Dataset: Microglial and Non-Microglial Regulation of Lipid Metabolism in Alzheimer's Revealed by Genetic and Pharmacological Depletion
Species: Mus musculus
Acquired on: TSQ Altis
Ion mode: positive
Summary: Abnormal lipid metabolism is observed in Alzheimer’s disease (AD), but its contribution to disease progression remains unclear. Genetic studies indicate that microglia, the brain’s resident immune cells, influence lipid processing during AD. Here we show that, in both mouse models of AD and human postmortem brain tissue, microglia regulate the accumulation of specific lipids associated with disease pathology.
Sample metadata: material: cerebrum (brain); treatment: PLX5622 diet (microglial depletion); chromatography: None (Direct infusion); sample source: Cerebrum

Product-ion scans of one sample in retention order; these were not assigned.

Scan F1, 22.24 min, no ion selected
692.575:100 693.672:19 772.414:17 778.794:8 779.777:12 790.039:10 791.735:15 793.917:9 795.697:9 805.046:17 806.748:43 807.831:20 808.761:9 815.752:23 816.686:68 817.815:20 818.695:34 819.751:15 820.712:21 832.815:29 834.692:17 835.803:9

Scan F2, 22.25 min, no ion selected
692.489:100 693.477:18 694.605:12 734.596:15 740.501:11 775.792:12 790.943:13 792.818:15 793.917:11 802.618:12 804.811:20 806.645:27 807.749:32 813.253:10 816.034:14 816.697:100 817.609:17 819.835:24 820.791:17 832.788:45 833.692:9 834.798:39

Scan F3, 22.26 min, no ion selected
691.336:12 692.590:56 693.632:22 706.775:7 788.675:14 790.708:7 791.644:16 803.519:12 804.752:19 805.479:8 806.565:43 809.659:10 816.701:100 817.743:35 818.761:27 819.850:14 820.795:12 832.879:9 833.904:7 834.688:24 835.809:19 869.833:7

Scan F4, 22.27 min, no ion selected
633.418:9 692.502:100 693.549:62 733.594:11 749.613:15 750.462:15 753.250:12 762.511:10 763.900:15 790.840:15 806.594:60 807.800:25 814.830:30 815.906:13 816.701:100 817.895:57 818.750:31 830.855:21 831.790:12 832.772:30 834.729:34 835.621:26

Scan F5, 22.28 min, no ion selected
692.547:65 693.844:24 695.417:8 734.782:15 749.615:7 788.734:10 791.627:10 804.762:10 806.599:14 807.977:7 809.040:14 816.677:100 817.775:54 818.876:29 819.636:15 821.851:8 832.866:12 833.813:11 834.697:34 835.589:9 836.679:8 843.753:18

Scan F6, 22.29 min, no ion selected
692.566:77 693.570:19 694.737:38 751.698:30 755.002:19 778.791:23 790.654:28 791.570:27 793.667:17 795.838:17 804.795:15 806.677:49 807.783:36 808.766:29 816.767:100 817.730:83 818.731:62 820.019:31 820.558:15 831.584:20 832.712:33 834.777:84

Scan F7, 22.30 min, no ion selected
669.250:11 692.541:81 693.544:11 745.335:10 776.515:16 778.684:13 789.677:14 790.779:35 803.800:11 804.668:24 806.782:44 814.834:11 815.536:14 816.718:100 818.817:27 819.725:33 820.796:11 821.728:19 832.816:31 833.707:16 834.848:28 835.766:26

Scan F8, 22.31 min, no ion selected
617.336:9 638.359:7 692.650:57 693.482:31 694.437:8 733.834:15 735.780:9 749.875:15 750.659:8 776.918:9 804.866:9 806.682:34 807.828:13 816.735:100 817.554:33 818.489:18 821.652:12 822.584:8 830.856:10 831.700:11 832.785:58 834.737:15

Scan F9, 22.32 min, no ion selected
692.597:74 693.577:21 735.513:15 791.043:32 804.580:33 805.719:14 806.825:13 807.971:30 808.825:8 815.744:8 816.756:100 817.789:34 818.796:36 819.771:26 820.818:21 830.917:10 832.821:19 833.700:22 834.728:48 835.781:10 867.917:10 874.000:11

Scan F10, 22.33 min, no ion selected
664.504:14 692.593:93 693.607:25 751.475:12 767.833:16 780.869:27 799.667:12 802.763:14 805.698:32 806.737:38 807.682:15 808.787:12 816.700:100 817.697:47 818.837:47 819.954:15 820.705:27 832.757:63 833.813:15 834.701:27 835.863:25 874.584:17

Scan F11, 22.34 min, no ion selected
692.500:93 693.407:12 749.724:11 773.714:11 788.751:11 790.816:9 792.835:9 805.007:15 806.806:23 807.877:11 808.686:13 809.683:14 816.779:100 817.664:14 818.957:27 819.698:16 821.851:13 831.418:9 832.788:24 833.780:13 834.847:19 837.668:12

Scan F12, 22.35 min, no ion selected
675.584:24 692.504:100 693.638:29 706.506:10 750.967:17 753.045:14 779.777:16 792.712:16 795.628:12 804.895:16 806.683:35 807.891:33 816.741:83 817.708:51 818.919:33 819.994:9 820.568:23 832.915:25 833.709:14 834.498:14 835.812:24 837.750:12
